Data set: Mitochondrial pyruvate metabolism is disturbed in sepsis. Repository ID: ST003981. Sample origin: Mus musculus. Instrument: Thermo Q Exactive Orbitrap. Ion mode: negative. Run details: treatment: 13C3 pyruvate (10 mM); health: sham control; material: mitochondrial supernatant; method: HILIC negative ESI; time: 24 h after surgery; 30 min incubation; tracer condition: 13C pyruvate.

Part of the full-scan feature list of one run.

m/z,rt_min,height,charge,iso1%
208.950,0.78,7.4e6,-,-
238.968,0.78,7.2e6,-,-
218.958,0.78,3.2e6,-,-
240.968,0.78,1.6e6,-,-
89.926,0.78,1.3e6,-,-
157.016,0.78,1.2e6,-,-
101.061,0.78,8.8e5,-,-
158.008,0.78,7.0e5,-,-
233.867,0.79,7.2e6,-,-
177.968,0.79,5.8e6,-,-
232.869,0.79,4.0e6,-,-
125.024,0.81,7.4e5,-,-
271.939,0.82,3.4e6,-,-
434.883,0.84,3.1e5,-,-
235.979,0.85,4.5e5,-,-
143.035,0.86,1.0e6,-,-
115.921,0.87,1.1e7,-,-
257.924,0.87,6.2e5,-,-
157.016,0.88,3.2e5,-,-
158.939,0.97,9.5e6,-,-
303.960,0.97,1.4e6,1,8
302.962,0.97,7.8e5,-,-
353.941,0.97,5.2e5,-,-
161.045,0.98,2.9e6,-,-
122.025,0.98,1.5e6,-,-
71.014,0.98,5.2e5,-,-
320.970,0.98,3.1e5,-,-
317.975,0.99,9.4e6,1,8
127.001,0.99,8.2e6,-,-
316.977,0.99,5.1e6,1,7
113.024,0.99,2.1e6,-,-
115.040,0.99,1.3e6,-,-
237.004,0.99,7.3e5,-,-
385.962,0.99,7.0e5,-,-
112.986,0.99,6.6e5,-,-
435.945,0.99,3.6e5,-,-
157.016,0.99,3.2e5,-,-
290.952,0.99,3.1e5,-,-
198.931,1.00,5.0e5,-,-
384.964,1.00,4.8e5,-,-
116.972,1.00,4.3e5,-,-
466.969,1.00,3.4e5,-,-
399.978,1.01,4.1e6,1,8
482.979,1.01,5.6e5,-,-
398.980,1.02,2.7e6,-,-
480.984,1.02,1.8e6,-,-
400.976,1.02,9.5e5,-,-
141.014,1.02,7.7e5,-,-
297.025,1.02,7.1e5,-,-
467.966,1.02,6.8e5,-,-
358.993,1.03,4.2e5,-,-
184.136,1.04,2.0e6,-,-
563.986,1.04,1.1e6,-,-
276.990,1.04,3.3e5,-,-
469.028,1.04,8.9e6,1,12
291.006,1.04,3.7e6,-,-
481.982,1.04,3.4e6,1,9
373.009,1.04,3.0e6,1,10
715.037,1.04,1.9e6,1,20
455.012,1.04,1.7e6,1,12
537.016,1.04,1.1e6,1,17
562.988,1.04,8.6e5,-,-
645.988,1.04,6.6e5,1,25
169.048,1.04,4.9e5,-,-
551.032,1.05,4.2e6,1,16
633.035,1.05,2.5e6,1,18
209.004,1.05,1.9e6,1,5
797.039,1.05,7.9e5,1,24
619.020,1.05,7.3e5,1,21
644.991,1.05,4.4e5,-,-
727.991,1.05,4.4e5,1,28
236.007,1.05,3.9e5,-,-
879.041,1.05,3.2e5,-,-
127.001,1.06,9.0e6,-,-
142.020,1.06,6.3e6,1,2
127.996,1.06,9.6e5,-,-
701.022,1.06,7.4e5,-,-
348.140,1.07,6.9e5,-,-
430.145,1.07,4.4e5,-,-
512.148,1.07,3.4e5,-,-
101.024,1.09,2.7e6,-,-
266.138,1.09,1.5e6,1,10
141.015,1.09,7.5e5,-,-
166.072,1.09,6.8e5,-,-
463.011,1.09,4.7e5,-,-
140.121,1.09,4.1e5,-,-
184.136,1.10,3.1e6,1,6
381.007,1.10,7.9e5,1,11
183.130,1.11,4.3e5,-,-
299.005,1.12,1.4e6,1,10
217.002,1.13,4.9e6,1,6
99.009,1.13,1.1e6,-,-
143.991,1.16,3.1e5,-,-
115.921,1.21,8.7e6,-,-
158.939,1.21,8.5e6,-,-
119.035,1.21,1.5e6,-,-
353.941,1.21,5.2e5,-,-
156.945,1.21,4.4e5,-,-
314.977,1.30,5.4e5,-,-
159.939,1.36,1.1e6,1,10
99.009,1.36,9.6e5,-,-
232.975,1.37,3.6e6,1,6
291.987,1.37,5.5e5,-,-
201.957,1.37,4.0e5,-,-
207.967,1.39,9.5e5,-,-
201.025,1.39,8.2e5,-,-
249.977,1.40,1.9e6,-,-
202.987,1.40,3.9e5,-,-
177.968,1.44,1.3e6,-,-
233.867,1.44,3.9e5,-,-
220.960,1.45,7.2e5,-,-
174.954,1.45,4.4e5,-,-
155.002,1.49,2.2e6,-,-
221.957,1.49,1.6e6,-,-
369.923,1.49,4.4e5,-,-
211.929,1.49,4.3e5,-,-
316.115,1.49,4.2e5,-,-
172.958,1.49,3.6e5,-,-
302.232,1.49,3.4e5,-,-
271.939,1.50,1.8e6,1,5
186.100,1.52,7.3e6,1,7
246.120,1.52,4.1e6,1,9
124.066,1.52,1.3e6,-,-
222.076,1.52,1.3e6,-,-
328.122,1.52,5.4e5,-,-
117.049,1.52,5.4e5,-,-
167.083,1.52,5.0e5,-,-
224.073,1.52,3.7e5,-,-
93.049,1.52,3.3e5,-,-
245.114,1.52,3.3e5,-,-
92.043,1.52,3.3e5,-,-
168.089,1.52,3.2e5,-,-
232.105,1.53,1.6e6,1,8
185.093,1.53,1.2e6,-,-
177.965,1.53,6.2e5,-,-
249.095,1.53,4.6e5,-,-
303.037,1.53,4.5e5,-,-
89.926,1.53,3.0e5,-,-
370.921,1.54,4.2e5,-,-
411.934,1.55,3.2e5,-,-
563.183,1.56,1.9e6,1,23
119.035,1.56,1.3e6,1,6
469.117,1.56,7.6e5,-,-
503.161,1.56,6.2e5,1,26
540.050,1.56,5.2e5,-,-
565.136,1.56,4.0e5,-,-
483.132,1.57,5.9e6,1,17
458.046,1.57,3.7e6,1,11
457.049,1.57,2.2e6,-,-
517.071,1.57,1.0e6,-,-
725.234,1.57,8.8e5,1,33
423.110,1.57,8.7e5,1,25
519.066,1.57,4.0e5,-,-
397.027,1.57,3.5e5,-,-
455.100,1.57,3.1e5,-,-
765.226,1.58,3.0e6,1,33
665.214,1.58,1.0e6,1,29
398.025,1.58,7.8e5,1,17
825.247,1.58,5.5e5,-,-
431.023,1.58,4.1e5,-,-
89.023,1.58,3.2e5,-,-
75.916,1.59,9.2e6,-,-
75.916,1.59,4.8e6,-,-
740.141,1.59,3.4e6,-,-
845.275,1.59,9.6e5,1,36
1007.324,1.59,4.3e5,1,28
742.144,1.59,3.9e5,-,-
443.139,1.60,9.4e5,-,-
89.023,1.60,7.9e5,-,-
441.124,1.60,6.5e5,-,-
429.161,1.60,4.7e5,-,-
446.158,1.60,3.1e5,-,-
417.123,1.61,5.7e6,1,16
433.119,1.61,3.1e6,1,18
76.027,1.61,2.9e6,-,-
719.200,1.61,1.7e6,1,27
388.108,1.61,1.4e6,1,13
684.197,1.61,8.6e5,-,-
464.140,1.61,7.5e5,1,20
399.113,1.61,5.6e5,-,-
402.118,1.61,5.3e5,-,-
463.129,1.61,4.8e5,-,-
85.279,1.61,4.0e5,-,-
339.091,1.61,3.6e5,-,-
71.013,1.61,3.5e5,-,-
377.084,1.62,1.1e7,1,14
76.028,1.62,5.6e6,-,-
76.027,1.62,3.2e6,-,-
729.229,1.62,1.8e6,1,27
89.024,1.62,1.4e6,-,-
82.586,1.62,1.1e6,-,-
500.234,1.62,7.2e5,-,-
76.139,1.62,7.1e5,-,-
681.208,1.62,6.7e5,-,-
170.809,1.62,6.6e5,-,-
100.284,1.62,6.6e5,-,-
85.029,1.62,5.4e5,-,-
384.113,1.62,5.2e5,-,-
82.585,1.62,5.1e5,-,-
113.930,1.62,3.2e5,-,-
739.143,1.63,2.3e6,-,-
415.108,1.63,1.8e6,1,17
445.155,1.63,1.6e6,-,-
445.119,1.63,6.8e5,1,18
432.134,1.63,5.0e5,-,-
435.090,1.63,4.1e5,-,-
459.134,1.63,3.8e5,-,-
156.012,1.64,2.2e6,-,-
431.139,1.64,1.1e6,1,19
741.142,1.64,1.0e6,-,-
460.046,1.64,6.7e5,1,32
736.134,1.64,4.5e5,1,62
101.024,1.65,2.4e6,-,-
429.124,1.65,2.2e6,1,15
89.024,1.65,1.0e6,-,-
475.039,1.65,3.1e5,-,-
404.103,1.66,1.0e7,1,14
87.045,1.66,3.7e6,-,-
234.975,1.68,5.0e6,-,-
87.009,1.68,9.7e5,-,-
186.100,1.68,7.2e5,-,-
402.126,1.68,4.2e5,-,-
116.921,1.68,1.2e6,-,-
892.293,1.69,6.5e6,1,34
341.102,1.69,2.7e6,-,-
101.024,1.69,2.3e6,-,-
156.103,1.69,2.1e6,-,-
401.144,1.69,1.5e6,-,-
131.944,1.69,6.3e5,-,-
395.171,1.70,1.1e6,1,17
115.076,1.70,8.7e5,-,-
246.120,1.70,5.3e5,-,-
439.084,1.70,3.9e5,-,-
130.944,1.71,8.0e6,-,-
459.043,1.71,5.0e6,-,-
100.934,1.72,5.6e6,-,-
158.939,1.72,3.1e6,-,-
471.065,1.72,1.3e6,1,15
113.926,1.72,8.9e5,-,-
79.957,1.72,5.4e5,-,-
483.132,1.73,3.2e6,1,19
161.045,1.73,2.3e6,-,-
132.923,1.73,2.0e6,-,-
116.921,1.73,2.0e6,1,11
302.232,1.73,1.9e6,1,17
99.926,1.73,1.7e6,-,-
89.024,1.73,1.3e6,-,-
131.944,1.73,9.4e5,-,-
101.934,1.73,5.7e5,-,-
117.919,1.73,5.3e5,-,-
116.928,1.74,8.5e6,-,-
119.035,1.74,1.9e6,-,-
128.950,1.74,3.9e5,-,-
236.970,1.76,2.7e6,-,-
221.957,1.76,4.5e5,-,-
208.059,1.77,7.3e5,-,-
208.058,1.78,4.1e5,-,-
660.344,1.78,3.6e5,-,-
307.989,1.80,1.4e6,1,7
141.017,1.82,7.0e6,-,-
160.935,1.82,7.8e5,-,-
209.064,1.82,7.3e5,-,-
417.135,1.82,4.8e5,-,-
341.097,1.82,3.8e5,-,-
632.184,1.83,4.4e5,1,29
158.119,1.84,2.2e6,-,-
79.957,1.84,8.0e5,-,-
101.024,1.85,2.5e6,-,-
119.035,1.85,1.7e6,-,-
99.009,1.85,1.1e6,-,-
236.970,1.86,5.9e6,-,-
208.060,1.86,6.6e5,-,-
208.060,1.87,3.3e5,-,-
290.067,1.88,1.0e6,-,-
385.023,1.88,6.8e5,1,13
384.025,1.88,5.5e5,-,-
141.017,1.91,1.0e7,-,-
116.928,1.91,7.4e6,-,-
161.045,1.95,2.3e6,-,-
232.975,1.95,9.3e5,1,6
291.987,1.95,7.9e5,1,8
263.993,1.95,3.8e5,-,-
208.070,1.95,3.1e5,-,-
411.934,1.98,9.7e5,1,9
412.932,1.98,6.3e5,-,-
141.017,1.99,8.6e6,-,-
116.929,1.99,6.7e6,-,-
448.899,1.99,4.8e5,-,-
249.977,2.04,1.5e6,1,7
191.984,2.04,4.1e5,-,-
370.921,2.06,8.5e5,-,-
233.867,2.07,3.3e5,-,-
410.936,2.11,4.4e5,-,-
116.928,2.12,8.5e6,-,-
369.923,2.12,7.5e5,-,-
447.901,2.12,4.2e5,-,-
116.928,2.23,8.9e6,-,-
141.017,2.24,8.7e6,-,-
119.035,2.27,1.5e6,-,-
207.967,2.27,5.0e5,-,-
116.928,2.31,9.4e6,-,-
141.017,2.32,8.4e6,-,-
115.921,2.33,4.8e6,-,-
141.017,2.44,8.2e6,-,-
119.035,2.44,1.5e6,-,-
119.035,2.55,1.7e6,-,-
115.921,2.58,4.8e6,-,-
113.024,2.59,1.9e6,-,-
116.928,2.63,9.9e6,-,-
155.002,2.64,3.2e6,-,-
141.017,2.71,9.3e6,-,-
116.929,2.81,9.2e6,-,-
115.921,2.81,4.8e6,-,-
116.928,2.91,9.3e6,-,-
141.017,2.91,9.0e6,-,-
235.978,2.97,8.2e5,-,-
115.921,3.00,4.4e6,-,-
141.017,3.01,8.4e6,-,-
235.978,3.02,7.5e5,1,6
141.017,3.03,9.1e6,-,-
235.978,3.13,7.1e5,-,-
141.017,3.14,9.1e6,-,-
155.002,3.14,3.3e6,-,-
116.928,3.14,8.9e6,-,-
141.017,3.21,9.4e6,-,-
161.045,3.22,2.2e6,-,-
116.928,3.25,9.0e6,-,-
115.921,3.25,4.6e6,-,-
141.017,3.28,9.1e6,-,-
116.928,3.28,8.2e6,-,-
119.035,3.48,1.8e6,-,-
141.017,3.53,1.0e7,-,-
119.035,3.57,1.4e6,-,-
141.017,3.66,9.7e6,-,-
119.035,3.71,1.7e6,-,-
116.928,3.83,9.0e6,-,-
141.017,3.95,1.1e7,-,-
116.928,3.95,9.4e6,-,-
119.035,3.95,1.8e6,-,-
116.928,4.01,8.6e6,-,-
116.928,4.06,9.3e6,-,-
119.035,4.10,1.5e6,-,-
155.002,4.12,3.5e6,-,-
155.002,4.15,3.8e6,-,-
115.921,4.16,4.1e6,-,-
115.921,4.25,3.9e6,-,-
116.928,4.27,1.0e7,-,-
119.035,4.38,2.0e6,-,-
208.059,4.39,3.9e5,-,-
99.009,4.47,7.8e5,-,-
116.928,4.54,1.1e7,-,-
155.002,4.54,4.0e6,-,-
99.009,4.54,8.3e5,-,-
208.059,4.54,4.1e5,-,-
194.905,4.57,6.4e5,-,-
208.059,4.67,4.2e5,-,-
115.921,4.77,3.9e6,-,-
79.957,4.77,8.1e5,-,-
99.009,4.79,8.3e5,-,-
119.035,4.85,1.8e6,-,-
208.059,4.87,9.8e5,-,-
209.062,4.91,7.3e5,1,10
99.009,4.93,7.8e5,-,-
290.067,4.95,3.6e6,-,-
79.957,4.95,2.3e6,-,-
385.023,4.95,1.1e6,1,10
386.020,4.95,5.9e5,-,-
304.051,4.95,4.9e5,-,-
578.279,4.95,4.7e5,-,-
503.227,4.95,3.2e5,-,-
210.068,4.96,1.6e6,1,9
467.027,4.96,3.7e5,-,-
417.135,4.98,3.3e6,1,16
384.025,4.98,1.4e6,1,10
614.315,4.98,3.3e5,1,35
466.029,4.98,3.1e5,-,-
307.989,4.99,2.2e6,1,7
439.118,4.99,1.2e6,-,-
210.060,5.00,9.5e6,1,8
208.070,5.00,1.3e6,-,-
208.073,5.01,3.5e5,-,-
357.999,5.01,3.3e5,-,-
276.051,5.02,8.0e5,1,10
208.071,5.02,5.2e5,-,-
208.059,5.03,1.7e6,-,-
209.064,5.03,1.3e6,-,-
306.040,5.03,3.7e5,-,-
291.070,5.06,3.4e5,-,-
208.060,5.08,1.4e6,-,-
208.060,5.12,1.1e6,-,-
116.928,5.14,1.1e7,-,-
113.024,5.24,1.7e6,-,-
208.060,5.30,1.0e6,-,-
155.002,5.36,4.6e6,-,-
113.024,5.36,1.9e6,-,-
119.035,5.38,2.0e6,-,-
208.060,5.43,7.5e5,-,-
382.028,5.44,4.6e5,-,-
119.035,5.62,1.8e6,-,-
114.056,5.63,2.7e6,-,-
